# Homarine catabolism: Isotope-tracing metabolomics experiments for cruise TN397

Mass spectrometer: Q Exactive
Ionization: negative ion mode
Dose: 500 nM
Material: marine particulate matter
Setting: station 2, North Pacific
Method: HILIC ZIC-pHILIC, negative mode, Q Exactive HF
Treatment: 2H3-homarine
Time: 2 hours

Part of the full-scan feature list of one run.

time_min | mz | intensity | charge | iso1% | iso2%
17.88 | 96.0318 | 4.4e4 | - | - | -
17.89 | 61.0357 | 8.4e4 | - | - | -
17.96 | 213.0891 | 6.7e4 | - | - | -
17.97 | 96.9590 | 5.3e5 | - | - | -
17.97 | 76.9902 | 4.1e5 | - | - | -
17.97 | 229.0844 | 7.0e4 | - | - | -
17.97 | 149.0348 | 6.8e4 | - | - | -
17.97 | 108.0322 | 6.0e4 | - | - | -
17.99 | 93.0002 | 4.6e4 | - | - | -
17.99 | 61.0093 | 4.4e4 | - | - | -
18.02 | 211.0736 | 5.4e4 | - | - | -
18.03 | 98.9657 | 5.8e5 | - | - | -
18.03 | 107.0240 | 5.5e5 | - | - | -
18.03 | 98.0348 | 1.4e5 | - | - | -
18.03 | 148.0620 | 7.4e4 | - | - | -
18.03 | 92.0131 | 5.6e4 | - | - | -
18.03 | 109.0033 | 5.4e4 | - | - | -
18.03 | 119.0479 | 5.0e4 | - | - | -
18.03 | 151.0698 | 4.5e4 | - | - | -
18.05 | 83.0320 | 6.4e4 | - | - | -
18.05 | 243.0999 | 6.3e4 | - | - | -
18.05 | 125.0710 | 6.2e4 | - | - | -
18.05 | 137.0711 | 6.1e4 | - | - | -
18.05 | 190.0617 | 5.8e4 | - | - | -
18.05 | 66.0165 | 5.8e4 | - | - | -
18.05 | 112.0506 | 5.7e4 | - | - | -
18.05 | 164.0571 | 5.6e4 | - | - | -
18.05 | 170.0466 | 5.0e4 | - | - | -
18.05 | 134.0544 | 4.8e4 | - | - | -
18.05 | 185.0463 | 4.7e4 | - | - | -
18.05 | 168.0408 | 4.7e4 | - | - | -
18.06 | 205.1594 | 5.7e4 | - | - | -
18.08 | 155.0454 | 6.7e4 | - | - | -
18.08 | 220.0838 | 4.8e4 | - | - | -
18.17 | 61.0175 | 5.5e5 | - | - | -
18.20 | 124.0588 | 5.8e4 | - | - | -
18.20 | 61.0094 | 5.3e4 | - | - | -
18.22 | 140.0456 | 1.9e5 | - | - | -
18.22 | 141.0296 | 7.8e4 | - | - | -
18.22 | 167.0568 | 6.3e4 | - | - | -
18.23 | 159.0669 | 4.6e5 | - | - | -
18.23 | 134.0714 | 2.0e5 | - | - | -
18.23 | 135.0554 | 1.8e5 | - | - | -
18.23 | 94.0035 | 1.3e5 | - | - | -
18.23 | 165.0775 | 1.3e5 | - | - | -
18.23 | 107.0369 | 1.1e5 | - | - | -
18.23 | 205.0728 | 9.7e4 | - | - | -
18.23 | 94.0400 | 9.7e4 | - | - | -
18.23 | 66.0166 | 6.5e4 | - | - | -
18.23 | 229.0843 | 6.4e4 | - | - | -
18.23 | 99.0553 | 5.6e4 | - | - | -
18.23 | 272.9246 | 5.2e4 | - | - | -
18.23 | 242.1048 | 5.1e4 | - | - | -
18.23 | 153.0661 | 4.8e4 | - | - | -
18.25 | 61.0044 | 1.2e5 | - | - | -
18.27 | 61.0031 | 2.0e5 | - | - | -
18.28 | 126.0186 | 5.5e4 | - | - | -
18.28 | 119.0479 | 4.7e4 | - | - | -
18.30 | 177.0776 | 2.7e5 | - | - | -
18.30 | 138.0300 | 1.8e5 | - | - | -
18.30 | 141.0661 | 6.2e4 | - | - | -
18.30 | 160.0702 | 6.0e4 | - | - | -
18.30 | 156.9424 | 5.6e4 | - | - | -
18.30 | 100.9982 | 5.1e4 | - | - | -
18.30 | 109.0033 | 4.9e4 | - | - | -
18.30 | 93.0195 | 4.4e4 | - | - | -
18.31 | 151.0698 | 4.5e4 | - | - | -
18.33 | 207.0884 | 6.3e4 | - | - | -
18.33 | 131.0434 | 5.3e4 | - | - | -
18.33 | 158.0545 | 4.6e4 | - | - | -
18.34 | 102.0549 | 7.5e4 | - | - | -
18.36 | 68.0242 | 5.0e4 | - | - | -
18.37 | 93.0083 | 5.2e5 | - | - | -
18.37 | 97.0396 | 5.2e5 | - | - | -
18.37 | 171.0670 | 4.5e5 | 1 | 10 | -
18.37 | 117.0196 | 1.4e5 | - | - | -
18.37 | 160.0621 | 1.2e5 | - | - | -
18.37 | 213.0892 | 7.0e4 | - | - | -
18.37 | 168.0771 | 6.0e4 | - | - | -
18.37 | 147.0556 | 5.9e4 | - | - | -
18.37 | 139.0616 | 5.7e4 | - | - | -
18.37 | 164.0570 | 4.8e4 | - | - | -
18.39 | 98.9657 | 5.7e5 | - | - | -
18.39 | 61.9981 | 1.1e5 | - | - | -
18.39 | 61.0269 | 7.9e4 | - | - | -
18.39 | 117.9276 | 7.1e4 | - | - | -
18.39 | 190.0618 | 5.8e4 | - | - | -
18.39 | 102.9876 | 5.2e4 | - | - | -
18.42 | 256.9468 | 6.4e4 | - | - | -
18.44 | 89.9798 | 7.9e4 | - | - | -
18.44 | 61.0367 | 7.2e4 | - | - | -
18.44 | 114.0550 | 5.1e4 | - | - | -
18.44 | 149.0825 | 5.0e4 | - | - | -
18.45 | 61.0174 | 3.6e5 | - | - | -
18.47 | 192.0775 | 5.3e4 | - | - | -
18.50 | 158.0544 | 4.7e4 | - | - | -
18.51 | 61.0039 | 7.0e4 | - | - | -
18.53 | 146.0544 | 8.9e4 | - | - | -
18.53 | 215.0936 | 6.1e4 | - | - | -
18.53 | 232.0840 | 5.8e4 | - | - | -
18.53 | 134.8937 | 5.1e4 | - | - | -
18.54 | 107.0433 | 5.5e5 | - | - | -
18.54 | 107.0240 | 5.4e5 | 1 | 6 | -
18.54 | 157.0512 | 5.3e5 | - | - | -
18.54 | 108.0193 | 4.8e5 | - | - | -
18.54 | 149.0460 | 3.7e5 | - | - | -
18.54 | 116.0244 | 3.0e5 | - | - | -
18.54 | 119.0241 | 2.8e5 | - | - | -
18.54 | 144.0558 | 2.8e5 | - | - | -
18.54 | 133.0398 | 2.6e5 | - | - | -
18.54 | 146.0351 | 2.1e5 | - | - | -
18.54 | 202.0731 | 2.1e5 | - | - | -
18.54 | 190.0729 | 1.7e5 | - | - | -
18.54 | 117.0198 | 1.6e5 | - | - | -
18.54 | 123.0190 | 1.5e5 | - | - | -
18.54 | 115.0291 | 1.4e5 | - | - | -
18.54 | 158.0465 | 1.3e5 | - | - | -
18.54 | 164.0823 | 1.3e5 | - | - | -
18.54 | 162.0778 | 1.2e5 | - | - | -
18.54 | 174.0779 | 1.1e5 | - | - | -
18.54 | 200.0938 | 1.0e5 | - | - | -
18.54 | 158.0716 | 9.1e4 | - | - | -
18.54 | 200.0574 | 8.4e4 | - | - | -
18.54 | 180.0774 | 7.9e4 | - | - | -
18.54 | 167.0568 | 7.8e4 | - | - | -
18.54 | 241.0843 | 7.6e4 | - | - | -
18.54 | 203.0571 | 6.5e4 | - | - | -
18.54 | 155.0356 | 6.4e4 | - | - | -
18.54 | 211.0735 | 5.9e4 | - | - | -
18.54 | 185.0463 | 5.8e4 | - | - | -
18.54 | 255.1001 | 5.3e4 | - | - | -
18.54 | 217.0727 | 4.6e4 | - | - | -
18.57 | 153.0298 | 5.1e4 | - | - | -
18.57 | 66.0166 | 4.8e4 | - | - | -
18.57 | 69.0163 | 4.8e4 | - | - | -
18.59 | 138.0300 | 1.4e5 | - | - | -
18.59 | 149.9619 | 4.9e4 | - | - | -
18.59 | 182.0564 | 4.5e4 | - | - | -
18.62 | 98.0236 | 4.2e5 | - | - | -
18.62 | 85.0032 | 9.5e4 | - | - | -
18.62 | 136.0143 | 5.2e4 | - | - | -
18.62 | 136.9390 | 5.0e4 | - | - | -
18.62 | 164.0571 | 4.4e4 | - | - | -
18.64 | 61.0167 | 5.8e5 | - | - | -
18.64 | 168.0408 | 5.9e4 | - | - | -
18.64 | 239.1054 | 4.9e4 | - | - | -
18.65 | 61.0271 | 9.6e4 | - | - | -
18.67 | 188.0935 | 5.0e4 | - | - | -
18.70 | 155.0455 | 6.3e4 | - | - | -
18.70 | 139.0616 | 5.9e4 | - | - | -
18.70 | 170.0466 | 5.5e4 | - | - | -
18.70 | 108.0323 | 5.5e4 | - | - | -
18.74 | 229.0843 | 5.8e4 | - | - | -
18.76 | 156.0405 | 4.4e4 | - | - | -
18.78 | 138.9313 | 1.9e5 | - | - | -
18.78 | 260.8614 | 6.7e4 | - | - | -
18.79 | 78.9579 | 1.6e5 | - | - | -
18.79 | 213.0890 | 7.6e4 | - | - | -
18.79 | 205.1594 | 6.1e4 | - | - | -
18.79 | 157.0114 | 5.4e4 | - | - | -
18.79 | 220.0838 | 4.3e4 | - | - | -
18.81 | 158.9247 | 4.6e5 | - | - | -
18.81 | 61.0175 | 4.5e5 | - | - | -
18.81 | 278.8718 | 4.7e4 | - | - | -
18.84 | 61.0027 | 1.9e5 | - | - | -
18.84 | 109.9409 | 5.2e4 | - | - | -
18.84 | 214.0815 | 5.1e4 | - | - | -
18.84 | 255.1001 | 5.1e4 | - | - | -
18.85 | 68.0242 | 5.2e4 | - | - | -
18.85 | 203.0571 | 4.5e4 | - | - | -
18.87 | 141.0661 | 4.6e4 | - | - | -
18.87 | 83.0320 | 4.3e4 | - | - | -
18.90 | 90.0086 | 4.7e5 | - | - | -
18.90 | 232.0840 | 5.2e4 | - | - | -
18.91 | 117.0197 | 1.2e5 | - | - | -
18.91 | 171.1384 | 5.1e4 | - | - | -
18.91 | 199.0734 | 5.0e4 | - | - | -
18.93 | 61.1149 | 2.4e5 | - | - | -
18.93 | 61.0039 | 1.3e5 | - | - | -
18.93 | 168.0408 | 5.7e4 | - | - | -
18.93 | 190.0617 | 5.6e4 | - | - | -
18.93 | 211.0734 | 5.0e4 | - | - | -
18.93 | 218.0680 | 4.8e4 | - | - | -
18.96 | 228.0890 | 1.1e5 | - | - | -
18.96 | 135.0384 | 5.6e4 | - | - | -
18.96 | 126.0187 | 5.3e4 | - | - | -
18.96 | 217.0728 | 5.2e4 | - | - | -
18.96 | 188.0936 | 4.7e4 | - | - | -
18.96 | 220.0837 | 4.4e4 | - | - | -
18.96 | 172.0703 | 4.3e4 | - | - | -
18.98 | 164.0652 | 5.0e4 | - | - | -
18.99 | 61.0270 | 9.1e4 | - | - | -
19.01 | 61.0430 | 5.5e4 | - | - | -
19.01 | 167.0568 | 5.5e4 | - | - | -
19.01 | 136.0143 | 4.8e4 | - | - | -
19.01 | 170.0465 | 4.4e4 | - | - | -
19.02 | 92.0130 | 5.7e4 | - | - | -
19.02 | 96.0273 | 4.9e4 | - | - | -
19.04 | 153.0297 | 5.2e4 | - | - | -
19.05 | 61.0075 | 9.6e4 | - | - | -
19.05 | 68.0242 | 7.7e4 | - | - | -
19.05 | 213.0729 | 5.5e4 | - | - | -
19.08 | 61.0054 | 8.1e4 | - | - | -
19.08 | 112.0506 | 5.1e4 | - | - | -
19.08 | 112.0029 | 4.7e4 | - | - | -
19.10 | 103.0390 | 4.6e4 | - | - | -
19.10 | 61.0082 | 4.6e4 | - | - | -
19.10 | 89.9797 | 4.5e4 | - | - | -
19.12 | 61.0365 | 1.1e5 | - | - | -
19.13 | 66.0166 | 6.4e4 | - | - | -
19.13 | 137.0711 | 4.6e4 | - | - | -
19.15 | 243.1000 | 5.8e4 | - | - | -
19.16 | 156.0407 | 4.9e4 | - | - | -
19.18 | 134.9809 | 2.0e5 | - | - | -
19.18 | 94.9631 | 7.0e4 | - | - | -
19.18 | 256.9469 | 6.1e4 | - | - | -
19.18 | 93.0195 | 5.5e4 | - | - | -
19.19 | 115.0390 | 1.5e5 | - | - | -
19.22 | 61.0012 | 4.0e5 | - | - | -
19.24 | 91.0389 | 6.4e4 | - | - | -
19.25 | 61.0043 | 1.1e5 | - | - | -
19.25 | 107.0369 | 8.6e4 | - | - | -
19.25 | 158.0352 | 6.2e4 | - | - | -
19.25 | 83.0320 | 4.7e4 | - | - | -
19.29 | 126.0186 | 5.0e4 | - | - | -
19.30 | 102.0549 | 5.0e4 | - | - | -
19.33 | 105.0447 | 5.7e5 | - | - | -
19.33 | 99.0189 | 4.3e5 | - | - | -
19.33 | 164.0571 | 5.0e4 | - | - | -
19.33 | 207.0885 | 5.0e4 | - | - | -
19.33 | 230.1046 | 5.0e4 | - | - | -
19.33 | 103.0291 | 4.8e4 | - | - | -
19.35 | 148.0620 | 5.4e4 | - | - | -
19.35 | 199.0735 | 4.4e4 | - | - | -
19.38 | 61.0270 | 9.7e4 | - | - | -
19.41 | 61.0089 | 5.7e4 | - | - | -
19.43 | 68.0242 | 8.0e4 | - | - | -
19.43 | 88.0393 | 5.2e4 | - | - | -
19.44 | 93.0196 | 1.1e5 | - | - | -
19.44 | 150.9586 | 4.4e4 | - | - | -
19.47 | 133.9842 | 1.9e5 | - | - | -
19.47 | 92.9588 | 7.0e4 | - | - | -
19.49 | 136.0144 | 5.0e4 | - | - | -
19.50 | 61.0174 | 4.7e5 | - | - | -
19.50 | 210.0592 | 1.1e5 | - | - | -
19.50 | 205.1594 | 5.4e4 | - | - | -
19.50 | 171.1384 | 5.3e4 | - | - | -
19.52 | 127.0140 | 6.1e4 | - | - | -
19.52 | 128.0092 | 5.0e4 | - | - | -
19.53 | 136.9391 | 1.2e5 | - | - | -
19.53 | 121.0590 | 6.3e4 | - | - | -
19.55 | 118.0400 | 5.3e5 | - | - | -
19.55 | 112.9982 | 1.8e5 | - | - | -
19.55 | 228.0890 | 1.1e5 | - | - | -
19.55 | 196.0625 | 8.0e4 | - | - | -
19.55 | 214.0805 | 7.7e4 | - | - | -
19.55 | 141.0006 | 6.9e4 | - | - | -
19.55 | 158.0547 | 5.6e4 | - | - | -
19.55 | 135.0384 | 5.6e4 | - | - | -
19.55 | 172.0703 | 5.0e4 | - | - | -
19.55 | 237.0894 | 4.8e4 | - | - | -
19.56 | 115.0754 | 2.9e5 | - | - | -
19.56 | 93.0002 | 5.2e4 | - | - | -
19.58 | 87.0440 | 2.7e5 | - | - | -
19.58 | 61.0051 | 9.3e4 | - | - | -
19.58 | 158.0716 | 6.6e4 | - | - | -
19.58 | 182.0467 | 6.1e4 | - | - | -
19.58 | 232.0840 | 5.7e4 | - | - | -
19.58 | 230.1047 | 5.6e4 | - | - | -
19.58 | 102.0186 | 5.4e4 | - | - | -
19.58 | 190.0618 | 5.3e4 | - | - | -
19.58 | 239.1055 | 4.8e4 | - | - | -
19.58 | 241.0844 | 4.8e4 | - | - | -
19.58 | 219.0884 | 4.5e4 | - | - | -
19.58 | 217.0729 | 4.4e4 | - | - | -
19.59 | 167.0568 | 6.1e4 | - | - | -
19.61 | 86.0236 | 5.7e5 | - | - | -
19.61 | 139.0504 | 1.8e5 | - | - | -
19.61 | 164.0571 | 7.0e4 | - | - | -
19.61 | 170.0466 | 5.8e4 | - | - | -
19.61 | 226.0734 | 5.5e4 | - | - | -
19.63 | 93.0447 | 9.5e4 | - | - | -
19.63 | 61.0430 | 6.3e4 | - | - | -
19.63 | 131.0434 | 5.9e4 | - | - | -
19.63 | 162.0302 | 5.8e4 | - | - | -
19.66 | 114.0186 | 1.8e5 | - | - | -
19.66 | 61.0358 | 1.2e5 | - | - | -
19.66 | 165.0775 | 1.1e5 | - | - | -
19.66 | 207.0884 | 5.1e4 | - | - | -
19.66 | 218.0681 | 4.7e4 | - | - | -
19.67 | 187.0621 | 2.7e5 | - | - | -
19.67 | 96.0556 | 2.3e5 | - | - | -
19.67 | 198.0782 | 1.8e5 | - | - | -
19.67 | 201.0779 | 1.5e5 | - | - | -
19.67 | 119.0604 | 1.2e5 | - | - | -
19.67 | 172.0511 | 8.0e4 | - | - | -
19.67 | 66.0166 | 7.8e4 | - | - | -
19.67 | 176.0573 | 7.7e4 | - | - | -
19.67 | 213.0890 | 7.4e4 | - | - | -
19.67 | 185.0463 | 7.3e4 | - | - | -
19.67 | 92.0130 | 6.8e4 | - | - | -
19.67 | 188.0937 | 6.6e4 | - | - | -
19.67 | 119.0479 | 5.2e4 | - | - | -
19.67 | 228.0699 | 5.0e4 | - | - | -
19.67 | 174.0414 | 5.0e4 | - | - | -
19.67 | 134.0545 | 4.9e4 | - | - | -
19.67 | 255.1001 | 4.9e4 | - | - | -
19.67 | 206.0680 | 4.9e4 | - | - | -
19.67 | 109.0033 | 4.9e4 | - | - | -
19.67 | 242.1047 | 4.8e4 | - | - | -
19.67 | 123.0666 | 4.6e4 | - | - | -
19.69 | 146.0715 | 2.0e5 | - | - | -
19.69 | 117.0197 | 1.4e5 | - | - | -
19.69 | 210.0783 | 1.0e5 | - | - | -
19.69 | 89.9797 | 6.5e4 | - | - | -
19.69 | 168.0408 | 5.0e4 | - | - | -
19.69 | 182.0566 | 4.5e4 | - | - | -
19.70 | 112.0142 | 7.6e4 | - | - | -
19.70 | 203.0572 | 5.9e4 | - | - | -
19.70 | 214.0802 | 5.1e4 | - | - | -
19.70 | 227.0682 | 4.6e4 | - | - | -
19.70 | 99.0077 | 4.5e4 | - | - | -
19.72 | 157.0114 | 5.8e4 | - | - | -
19.72 | 199.0735 | 5.7e4 | - | - | -
19.72 | 136.0143 | 5.3e4 | - | - | -
19.72 | 156.0407 | 4.6e4 | - | - | -
19.73 | 61.0015 | 2.4e5 | - | - | -
19.73 | 122.0238 | 6.1e4 | - | - | -
19.75 | 102.0185 | 4.6e4 | - | - | -
19.80 | 118.0400 | 4.4e5 | - | - | -
19.80 | 117.0198 | 1.7e5 | - | - | -
19.80 | 94.0397 | 1.0e5 | - | - | -
19.80 | 61.0042 | 9.8e4 | - | - | -
19.80 | 229.0843 | 4.8e4 | - | - | -
19.81 | 173.1038 | 2.8e5 | - | - | -
19.81 | 214.0814 | 6.0e4 | - | - | -
19.84 | 80.9157 | 1.8e5 | - | - | -
19.87 | 131.0817 | 6.9e4 | - | - | -
19.89 | 119.0434 | 5.0e4 | - | - | -
19.90 | 68.0242 | 5.3e4 | - | - | -
19.90 | 109.0509 | 4.7e4 | - | - | -
19.92 | 87.0076 | 2.3e5 | - | - | -
19.92 | 61.0361 | 1.1e5 | - | - | -
19.93 | 131.0434 | 5.8e4 | - | - | -
19.93 | 150.9586 | 5.3e4 | - | - | -
19.93 | 178.0729 | 5.3e4 | - | - | -
19.93 | 218.0681 | 4.7e4 | - | - | -
19.93 | 112.0029 | 4.6e4 | - | - | -
19.97 | 137.9397 | 1.5e5 | - | - | -
19.97 | 226.0733 | 4.3e4 | - | - | -
19.98 | 61.0174 | 2.7e5 | - | - | -
19.98 | 117.0195 | 1.1e5 | - | - | -
20.00 | 61.0269 | 8.3e4 | - | - | -
20.01 | 105.0447 | 5.7e5 | - | - | -
20.01 | 61.0366 | 9.0e4 | - | - | -
20.03 | 82.0399 | 5.3e5 | - | - | -
20.03 | 171.1383 | 4.4e4 | - | - | -
20.06 | 61.9981 | 1.2e5 | - | - | -
20.07 | 135.9442 | 3.3e5 | - | - | -
20.09 | 61.0042 | 1.1e5 | - | - | -
20.09 | 117.0197 | 9.2e4 | - | - | -
20.09 | 208.9496 | 4.5e4 | - | - | -
20.09 | 94.9631 | 4.4e4 | - | - | -
20.09 | 215.0096 | 4.3e4 | - | - | -
20.15 | 61.0085 | 8.0e4 | - | - | -
20.15 | 141.0661 | 7.0e4 | - | - | -
20.15 | 119.0478 | 5.6e4 | - | - | -
20.15 | 88.0393 | 5.3e4 | - | - | -
20.17 | 93.0083 | 5.3e5 | - | - | -
20.17 | 138.0300 | 2.0e5 | - | - | -
20.17 | 80.0242 | 7.9e4 | - | - | -
20.17 | 125.0710 | 7.3e4 | - | - | -
20.17 | 241.0843 | 6.5e4 | - | - | -
20.17 | 220.0836 | 6.1e4 | - | - | -
20.17 | 215.0935 | 5.2e4 | - | - | -
20.17 | 96.0317 | 4.8e4 | - | - | -
20.18 | 61.0272 | 7.5e4 | - | - | -
20.18 | 171.1384 | 4.7e4 | - | - | -
20.18 | 113.0234 | 4.5e4 | - | - | -
20.18 | 137.0711 | 4.4e4 | - | - | -
20.20 | 98.9657 | 5.6e5 | - | - | -
20.20 | 162.0665 | 3.5e5 | - | - | -
20.20 | 109.9409 | 8.0e4 | - | - | -
20.20 | 148.0620 | 6.5e4 | - | - | -
20.20 | 180.0409 | 5.1e4 | - | - | -
20.20 | 201.0890 | 4.8e4 | - | - | -
20.21 | 107.0240 | 5.8e5 | - | - | -
20.21 | 130.0401 | 5.7e5 | 1 | 10 | 10
20.21 | 116.0244 | 2.8e5 | - | - | -
20.21 | 89.0134 | 2.8e5 | - | - | -
20.21 | 137.0347 | 2.6e5 | - | - | -
20.21 | 108.0556 | 1.7e5 | - | - | -
20.21 | 117.0196 | 1.6e5 | - | - | -
20.21 | 216.0889 | 1.4e5 | - | - | -
20.21 | 119.0353 | 8.3e4 | - | - | -
20.21 | 200.0938 | 7.9e4 | - | - | -
20.21 | 199.0621 | 6.7e4 | - | - | -
20.21 | 167.0567 | 5.8e4 | - | - | -
20.21 | 199.0734 | 5.6e4 | - | - | -
20.21 | 170.0465 | 4.9e4 | - | - | -
